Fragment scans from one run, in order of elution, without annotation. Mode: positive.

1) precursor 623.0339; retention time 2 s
Strong, > 40 %:
540.006, 623.030
Medium, 10–40 %:
373.959, 477.991, 478.978, 541.014

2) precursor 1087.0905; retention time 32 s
Strong, > 40 %:
922.009
Medium, 10–40 %:
166.087, 923.013
Weak, ≤ 10 %:
120.084, 924.019

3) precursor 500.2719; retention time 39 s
Strong, > 40 %:
129.105, 187.108, 240.133
Medium, 10–40 %:
86.100, 110.074, 141.067, 159.080, 175.118, 185.165, 187.072, 188.069, 195.111, 197.128, 213.160, 222.122, 241.140, 243.136, 244.091, 286.139, 351.163, 369.172, 500.272

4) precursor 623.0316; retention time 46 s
Strong, > 40 %:
540.005, 623.031
Medium, 10–40 %:
329.954, 477.989, 558.021

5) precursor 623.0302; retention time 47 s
Strong, > 40 %:
540.003, 623.027
Medium, 10–40 %:
290.932, 393.965, 415.967, 455.985, 475.998, 477.987, 558.022

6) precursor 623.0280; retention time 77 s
Strong, > 40 %:
477.993, 540.007, 558.017, 623.031
Medium, 10–40 %:
289.953, 354.942, 393.967, 413.975, 415.979, 455.979, 475.989, 541.004
Weak, ≤ 10 %:
125.994, 209.093, 216.103, 231.097, 288.933, 331.955, 353.958, 371.957, 457.977, 496.022

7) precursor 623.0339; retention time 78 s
Strong, > 40 %:
540.007, 623.030
Medium, 10–40 %:
373.971, 393.971, 413.969, 455.992, 476.003, 477.991, 496.001, 541.014, 558.016
Weak, ≤ 10 %:
94.045, 197.080, 216.026, 268.924, 289.949, 297.903, 353.961, 415.961, 457.976, 477.163, 540.092

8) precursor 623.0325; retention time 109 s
Strong, > 40 %:
540.005, 558.013, 623.038
Medium, 10–40 %:
144.032, 172.081, 267.935, 329.962, 331.957, 351.954, 353.966, 393.972, 413.974, 413.997, 415.994, 456.017, 457.988, 475.987, 477.992, 538.027, 540.102, 541.051, 602.010

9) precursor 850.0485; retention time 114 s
Strong, > 40 %:
808.000
Medium, 10–40 %:
747.538, 809.026, 810.022
Weak, ≤ 10 %:
230.075, 239.093, 338.141, 378.092, 521.023, 593.053, 628.235, 630.183, 637.999, 648.861, 670.786, 711.299, 746.246, 754.900, 808.125, 808.218, 850.048

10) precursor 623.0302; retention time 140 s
Strong, > 40 %:
477.987, 540.005, 623.027
Medium, 10–40 %:
269.952, 291.937, 331.953, 455.983, 475.993, 541.003, 558.015
Weak, ≤ 10 %:
103.994, 186.987, 274.923, 287.947, 314.941, 329.956, 373.956, 391.973, 393.978, 413.172, 415.975, 495.995

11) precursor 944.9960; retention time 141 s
Strong, > 40 %:
513.346, 594.997, 770.276, 770.947, 801.121, 945.005
Medium, 10–40 %:
291.110, 292.125, 736.723, 743.569, 743.836, 758.983, 785.724, 903.381

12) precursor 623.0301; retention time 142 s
Strong, > 40 %:
540.002, 623.032
Medium, 10–40 %:
251.099, 290.924, 331.957, 351.955, 393.965, 395.959, 405.420, 414.005, 415.967, 455.980, 475.988, 477.989, 478.994, 493.997
Weak, ≤ 10 %:
126.013, 291.934, 371.989, 478.354, 488.846, 541.009

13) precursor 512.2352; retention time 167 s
Strong, > 40 %:
110.073, 116.073, 267.107
Medium, 10–40 %:
84.085, 102.059, 117.073, 129.102, 132.108, 138.070, 155.084, 156.082, 187.069, 217.114, 239.112, 240.173, 249.094, 268.163, 297.200, 321.700, 391.238, 439.149, 507.470

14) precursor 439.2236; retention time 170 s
Strong, > 40 %:
110.074, 129.104, 143.120, 215.138, 354.170
Medium, 10–40 %:
113.072, 116.074, 136.076, 141.102, 159.088, 166.088, 199.107, 221.104, 228.099, 229.153, 235.117, 267.111, 331.166, 354.675, 356.144, 378.140, 424.146

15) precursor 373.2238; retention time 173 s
Strong, > 40 %:
129.103, 201.123
Medium, 10–40 %:
84.084, 86.100, 88.042, 110.074, 120.083, 132.100, 141.105, 156.102, 173.127, 184.094, 186.127, 215.143, 229.150, 239.106, 240.136, 258.147, 260.202, 286.144, 364.716, 371.229

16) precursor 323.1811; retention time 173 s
Strong, > 40 %:
110.074, 269.124
Medium, 10–40 %:
84.083, 86.101, 93.046, 112.089, 115.089, 120.084, 129.107, 142.087, 167.094, 175.117, 195.114, 201.126, 213.137, 223.116, 226.115, 240.142, 268.139, 268.181, 270.130, 286.151

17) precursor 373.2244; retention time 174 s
Strong, > 40 %:
129.104, 201.123
Medium, 10–40 %:
84.049, 84.085, 86.100, 120.083, 141.105, 147.115, 156.103, 185.057, 229.154, 240.134, 243.173, 260.196
Weak, ≤ 10 %:
129.065, 173.130, 195.078, 197.128, 215.137, 222.124, 268.127, 276.159

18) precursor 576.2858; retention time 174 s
Strong, > 40 %:
576.286
Medium, 10–40 %:
229.153, 320.172, 348.163
Weak, ≤ 10 %:
110.075, 129.104, 147.112, 187.108, 199.183, 203.103, 215.138, 229.122, 234.146, 321.178, 349.166, 455.752, 462.237, 471.735, 484.230, 567.271, 570.722, 574.312

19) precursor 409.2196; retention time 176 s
Strong, > 40 %:
129.104, 201.124
Medium, 10–40 %:
84.086, 110.074, 120.084, 131.032, 136.080, 145.096, 159.084, 166.057, 182.084, 183.113, 197.126, 202.126, 226.120, 229.122, 231.095, 240.137, 251.098, 267.166, 323.140
Weak, ≤ 10 %:
266.157

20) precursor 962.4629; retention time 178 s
Strong, > 40 %:
962.471
Medium, 10–40 %:
203.107
Weak, ≤ 10 %:
204.092, 274.091, 292.095, 333.205, 430.731, 503.173, 751.327, 759.420, 785.732, 786.426, 814.487, 817.445, 829.406, 860.935, 870.229, 875.235, 958.496, 959.487, 960.442, 960.514

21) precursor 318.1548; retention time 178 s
Strong, > 40 %:
129.105, 188.072
Medium, 10–40 %:
84.084, 86.100, 110.073, 111.059, 112.087, 115.090, 116.073, 120.085, 136.078, 139.089, 157.060, 159.062, 171.075, 173.127, 181.064, 186.090, 201.121, 244.164, 245.073, 258.154

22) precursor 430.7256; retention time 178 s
Strong, > 40 %:
201.123
Medium, 10–40 %:
84.088, 129.105, 173.131, 183.113, 197.128, 215.139, 229.117, 229.149, 400.193
Weak, ≤ 10 %:
86.100, 115.088, 129.069, 147.115, 156.101, 169.097, 202.129, 226.121, 231.093, 231.167, 243.132, 383.167

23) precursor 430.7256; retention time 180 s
Strong, > 40 %:
201.124
Medium, 10–40 %:
86.101, 102.059, 110.073, 129.106, 173.129, 183.111, 187.109, 187.144, 189.086, 215.139, 229.150, 363.186, 400.187
Weak, ≤ 10 %:
115.091, 136.078, 147.114, 156.104, 202.129, 226.120, 229.124, 389.237

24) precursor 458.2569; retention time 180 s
Strong, > 40 %:
129.105, 215.139
Medium, 10–40 %:
84.086, 86.101, 91.058, 112.077, 115.089, 130.088, 168.086, 175.116, 183.115, 183.154, 185.094, 185.168, 201.123, 203.103, 229.154, 230.167, 269.126, 272.159, 280.124, 345.219

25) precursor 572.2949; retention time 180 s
Strong, > 40 %:
229.155
Medium, 10–40 %:
129.107, 217.083, 230.150, 245.080, 272.164, 292.149, 328.224, 442.225
Weak, ≤ 10 %:
187.144, 215.102, 215.136, 228.138, 229.117, 231.095, 243.146, 291.149, 330.169, 416.189, 440.212, 456.197, 572.294

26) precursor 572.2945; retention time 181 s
Strong, > 40 %:
229.155
Medium, 10–40 %:
120.085, 129.102, 187.106, 203.105, 215.141, 230.107, 231.097, 291.142, 327.127, 337.686, 343.193, 344.119, 345.139, 402.672, 416.211, 440.214, 442.222, 457.224, 464.724, 465.217, 507.262

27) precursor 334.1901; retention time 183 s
Strong, > 40 %:
110.075, 120.083, 129.103, 136.078, 197.127, 239.113, 251.101
Medium, 10–40 %:
84.085, 130.089, 147.114, 169.134, 173.132, 198.140, 201.121, 217.135, 228.175, 252.129, 261.123, 277.153, 278.153, 294.169, 322.146

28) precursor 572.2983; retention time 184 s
Strong, > 40 %:
203.101, 229.155, 231.099, 291.143, 416.197, 456.209, 464.717, 507.261
Medium, 10–40 %:
129.105, 229.121, 230.158, 292.149, 313.188, 332.139, 442.222, 447.204, 465.722, 507.771, 508.268, 508.771, 521.261, 543.270

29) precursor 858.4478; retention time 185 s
Strong, > 40 %:
858.453
Weak, ≤ 10 %:
244.128, 298.171, 366.136, 564.247, 566.247, 594.277, 632.249, 652.795, 688.378, 728.300, 733.553, 757.400, 769.541, 785.390, 806.390, 844.448, 854.405, 855.403, 855.939, 856.396, 856.468

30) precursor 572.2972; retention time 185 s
Strong, > 40 %:
229.154, 291.145, 292.147, 464.720
Medium, 10–40 %:
129.106, 203.106, 230.159, 231.097, 313.181, 337.689, 416.194, 416.695, 442.230, 455.718, 456.209, 465.220, 507.265, 507.766, 521.265, 521.756, 543.273, 544.277

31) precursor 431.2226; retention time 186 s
Strong, > 40 %:
129.106, 130.088, 173.129, 201.126, 229.154, 431.223
Medium, 10–40 %:
84.084, 86.101, 102.056, 120.082, 136.078, 143.120, 173.095, 187.094, 197.128, 215.083, 215.121, 215.142, 229.128, 243.134, 258.143, 283.138

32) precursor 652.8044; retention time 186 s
Strong, > 40 %:
652.804
Medium, 10–40 %:
129.105, 651.283
Weak, ≤ 10 %:
136.079, 171.112, 185.132, 199.182, 203.101, 215.137, 227.151, 243.130, 244.129, 360.144, 456.210, 464.719, 466.715, 531.274, 571.932, 576.567, 643.792, 649.345, 650.336

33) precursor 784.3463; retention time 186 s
Strong, > 40 %:
669.279
Medium, 10–40 %:
168.065, 212.105, 213.099, 228.176, 229.148, 325.185, 353.177, 440.245, 468.215, 541.305, 556.192, 557.191, 572.228, 625.266, 652.251, 653.276, 670.287, 671.318, 781.357, 782.370, 782.426

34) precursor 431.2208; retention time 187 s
Strong, > 40 %:
129.105, 173.131, 201.123, 215.138, 229.153, 243.130, 431.215
Medium, 10–40 %:
84.086, 102.059, 120.083, 130.088, 136.078, 159.094, 187.089, 199.071, 226.150, 229.120, 231.103, 258.144, 283.140, 298.121, 345.168

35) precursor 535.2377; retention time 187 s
Strong, > 40 %:
235.108
Medium, 10–40 %:
120.082, 157.098, 173.130, 185.093, 201.124, 215.139, 217.121, 236.109, 263.103, 263.138, 323.206, 447.872, 448.208
Weak, ≤ 10 %:
130.068, 182.079, 199.071, 203.099, 227.065, 276.131, 399.114, 433.010

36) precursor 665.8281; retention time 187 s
Strong, > 40 %:
215.141, 230.113, 551.767, 569.531, 663.339, 665.829
Medium, 10–40 %:
263.140, 291.140, 325.154, 330.161, 331.169, 360.193, 410.231, 450.170, 545.027, 545.268, 611.292, 651.352, 661.975, 663.303, 663.898, 664.109

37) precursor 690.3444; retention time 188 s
Strong, > 40 %:
387.223, 435.190
Medium, 10–40 %:
169.098, 185.095, 185.131, 199.111, 215.136, 227.100, 229.118, 243.135, 251.107, 252.130, 286.139, 290.168, 339.168, 399.176, 436.192, 456.240, 474.257, 506.233, 688.375, 690.339

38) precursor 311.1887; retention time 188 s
Strong, > 40 %:
129.104, 157.134, 235.117
Medium, 10–40 %:
84.086, 86.101, 110.074, 120.083, 155.082, 162.104, 166.060, 181.108, 201.125, 207.126, 209.104, 210.101, 227.112, 236.126, 243.169, 270.190, 288.150, 306.160
Weak, ≤ 10 %:
201.154

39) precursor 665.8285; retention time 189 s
Strong, > 40 %:
230.114, 663.315, 665.834
Medium, 10–40 %:
231.111, 261.117, 263.140, 310.138, 325.148, 360.190, 430.222, 450.158, 503.237, 527.756, 528.000, 545.030, 551.778, 569.037, 602.932, 656.310, 662.291, 662.983, 664.317

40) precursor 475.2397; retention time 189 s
Strong, > 40 %:
201.124, 229.118, 243.131
Medium, 10–40 %:
86.099, 110.074, 129.105, 170.057, 183.112, 187.152, 197.129, 203.103, 215.137, 228.135, 229.148, 231.169, 233.150, 234.151, 245.075, 327.173, 362.192
Weak, ≤ 10 %:
120.083, 231.101

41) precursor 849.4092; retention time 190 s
Strong, > 40 %:
849.407
Medium, 10–40 %:
502.251
Weak, ≤ 10 %:
101.074, 126.054, 203.104, 204.086, 213.087, 229.159, 348.164, 349.168, 371.164, 485.240, 503.253, 560.251, 621.306, 639.302, 644.271, 661.282, 718.332, 808.009, 831.403, 847.440

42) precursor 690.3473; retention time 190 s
Strong, > 40 %:
387.222, 435.186
Medium, 10–40 %:
185.091, 185.131, 187.145, 199.108, 215.139, 251.107, 263.137, 268.129, 286.138, 339.165, 357.173, 369.214, 417.181, 436.191, 474.254, 506.240, 690.348
Weak, ≤ 10 %:
233.090, 507.232, 688.384

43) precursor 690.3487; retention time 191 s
Strong, > 40 %:
435.189
Medium, 10–40 %:
157.099, 185.092, 185.131, 187.143, 189.087, 199.108, 233.095, 251.107, 256.130, 268.127, 286.138, 338.134, 339.162, 357.174, 387.223, 399.168, 417.180, 436.191, 437.193, 474.254, 506.223

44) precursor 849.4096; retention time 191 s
Strong, > 40 %:
849.411
Medium, 10–40 %:
348.170, 502.252
Weak, ≤ 10 %:
126.054, 132.108, 168.069, 175.121, 204.084, 215.139, 230.110, 290.177, 366.141, 460.195, 503.253, 560.249, 639.311, 661.294, 715.322, 718.325, 808.000, 831.397, 832.408

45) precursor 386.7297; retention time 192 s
Strong, > 40 %:
120.082, 129.105, 215.139
Medium, 10–40 %:
110.076, 130.110, 143.118, 146.060, 156.102, 171.113, 201.122, 216.137, 228.138, 229.154, 235.109, 243.134, 244.174, 274.117
Weak, ≤ 10 %:
166.059, 176.106, 229.117, 243.106, 383.211

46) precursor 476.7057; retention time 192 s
Strong, > 40 %:
129.105, 159.093, 170.059, 201.124, 229.116, 243.134
Medium, 10–40 %:
120.082, 132.082, 202.129, 215.138, 226.152, 230.078, 233.145, 240.134, 244.134, 247.126, 260.194, 285.087, 378.103, 423.222, 459.196, 468.190

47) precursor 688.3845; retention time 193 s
Strong, > 40 %:
387.221
Medium, 10–40 %:
136.076, 171.115, 173.091, 187.146, 189.121, 199.108, 200.109, 201.124, 215.138, 252.133, 268.127, 270.144, 286.136, 326.167, 369.213, 388.231, 432.728, 474.255, 553.291, 685.364, 688.385

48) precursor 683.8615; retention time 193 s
Strong, > 40 %:
683.860
Medium, 10–40 %:
229.154, 674.361, 681.323, 682.348
Weak, ≤ 10 %:
201.127, 203.102, 215.136, 230.161, 252.137, 286.179, 369.173, 387.146, 457.235, 458.228, 472.237, 497.236, 500.272, 522.192, 531.208, 618.808, 681.843

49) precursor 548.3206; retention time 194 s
Strong, > 40 %:
199.181, 201.121, 227.175, 302.134, 325.185
Medium, 10–40 %:
86.100, 110.072, 120.083, 132.102, 147.114, 173.129, 200.183, 203.102, 229.123, 231.098, 243.136, 244.164, 263.138, 284.150, 330.167, 539.316, 548.321

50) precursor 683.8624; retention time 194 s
Strong, > 40 %:
683.863
Medium, 10–40 %:
129.103, 229.155, 369.183, 483.219, 674.378
Weak, ≤ 10 %:
166.092, 187.111, 247.104, 286.176, 326.176, 490.231, 548.322, 553.275, 567.797, 592.293, 618.305, 618.811, 675.377, 681.281, 681.336, 682.315

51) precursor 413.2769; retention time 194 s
Strong, > 40 %:
129.105, 187.109
Medium, 10–40 %:
86.103, 93.048, 110.072, 116.076, 119.077, 120.084, 127.087, 132.104, 136.076, 170.060, 199.180, 201.120, 215.138, 226.156, 229.156, 234.102, 240.134, 242.186, 283.176, 382.258

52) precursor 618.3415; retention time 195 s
Strong, > 40 %:
110.075, 129.104, 143.120, 173.129, 185.163, 201.123, 213.086, 213.157, 215.140, 240.134, 243.131, 258.145
Medium, 10–40 %:
101.074, 120.083, 136.076, 159.093, 166.086, 169.100, 197.132, 231.115, 284.164, 286.144

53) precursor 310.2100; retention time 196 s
Strong, > 40 %:
86.101, 129.104
Medium, 10–40 %:
84.084, 113.070, 120.085, 127.090, 134.061, 136.079, 147.111, 155.084, 181.134, 183.154, 226.153, 227.130, 240.129, 242.191, 252.107, 260.196, 262.133, 265.165, 284.189, 286.138

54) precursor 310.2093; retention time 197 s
Strong, > 40 %:
129.103
Medium, 10–40 %:
84.084, 86.101, 120.083, 127.091, 155.083, 213.119, 226.148, 240.131, 243.173, 258.142, 260.199, 283.180
Weak, ≤ 10 %:
140.071, 173.084, 197.165, 213.152, 240.170, 248.139, 270.198, 271.150, 286.144

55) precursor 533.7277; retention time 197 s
Strong, > 40 %:
129.104, 273.133, 531.275
Medium, 10–40 %:
86.101, 116.073, 130.071, 159.093, 169.077, 201.122, 215.140, 227.069, 229.155, 260.194, 263.136, 274.138, 284.102, 302.134, 432.217, 468.190, 530.265, 531.331, 533.728

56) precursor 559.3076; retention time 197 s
Strong, > 40 %:
201.124, 229.119
Medium, 10–40 %:
86.101, 101.074, 143.122, 197.128, 215.141, 225.123, 229.152, 242.150, 357.177, 358.168
Weak, ≤ 10 %:
120.080, 155.122, 202.123, 214.157, 227.099, 313.182, 314.165, 314.185, 356.117, 367.192

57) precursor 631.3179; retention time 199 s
Strong, > 40 %:
129.105, 136.079, 197.127, 215.139, 243.134, 371.188
Medium, 10–40 %:
86.099, 120.083, 186.123, 201.122, 225.123, 229.153, 241.080, 242.148, 244.159, 258.108, 282.155, 297.157, 315.167, 317.163, 389.195, 454.238

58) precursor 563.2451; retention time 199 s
Strong, > 40 %:
201.123, 229.117
Medium, 10–40 %:
86.100, 102.058, 120.083, 129.105, 136.077, 166.085, 171.114, 173.130, 203.081, 203.139, 215.148, 217.083, 229.151, 230.120, 243.133, 244.170, 316.144, 324.169, 358.161, 471.255

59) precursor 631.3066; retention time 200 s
Strong, > 40 %:
631.301
Medium, 10–40 %:
120.081, 129.102, 136.080, 143.119, 186.126, 187.109, 201.123, 229.156, 243.134, 260.158, 317.169, 329.162, 454.239, 500.233, 548.755, 628.300, 629.025, 629.365
Weak, ≤ 10 %:
315.159, 389.124, 628.833

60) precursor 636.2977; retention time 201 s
Strong, > 40 %:
201.123, 229.120, 244.094, 357.176
Medium, 10–40 %:
86.100, 101.073, 120.083, 129.106, 166.086, 186.126, 202.124, 215.138, 217.089, 226.080, 242.147, 263.105, 285.191, 328.129, 340.189, 390.179, 408.183, 472.203

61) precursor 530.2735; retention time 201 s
Strong, > 40 %:
300.154, 530.269
Medium, 10–40 %:
110.074, 120.084, 132.102, 169.061, 185.163, 199.184, 201.124, 213.159, 228.135, 229.119, 229.152, 268.137, 287.136, 288.077, 318.167, 319.169, 330.155, 342.198, 400.221, 401.213

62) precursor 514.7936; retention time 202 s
Strong, > 40 %:
201.124, 215.139, 514.791
Medium, 10–40 %:
129.106, 130.073, 136.078, 157.136, 169.060, 169.096, 173.092, 185.165, 197.108, 229.151, 263.140, 285.145, 286.140, 286.177, 287.174, 326.167, 408.674, 443.211, 449.248

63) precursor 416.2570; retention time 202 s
Strong, > 40 %:
86.100, 110.074, 129.104, 156.078, 200.142, 225.169, 270.195, 284.122, 284.171, 355.279, 383.274
Medium, 10–40 %:
102.060, 120.083, 155.081, 157.108, 173.128, 188.070, 201.124, 229.116, 231.126, 376.209, 384.273

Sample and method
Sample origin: Homo sapiens
MS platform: maXis
Preparation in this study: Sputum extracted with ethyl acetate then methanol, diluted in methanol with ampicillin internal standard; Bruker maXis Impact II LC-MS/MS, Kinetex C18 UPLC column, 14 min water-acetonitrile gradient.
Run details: method: Bruker maXis Impact II, C18 reversed-phase LC-MS/MS; extract: ethyl acetate and methanol; clinical group: cystic fibrosis; material: sputum
Title: Longitudinal CF Sputum Samples
Accession: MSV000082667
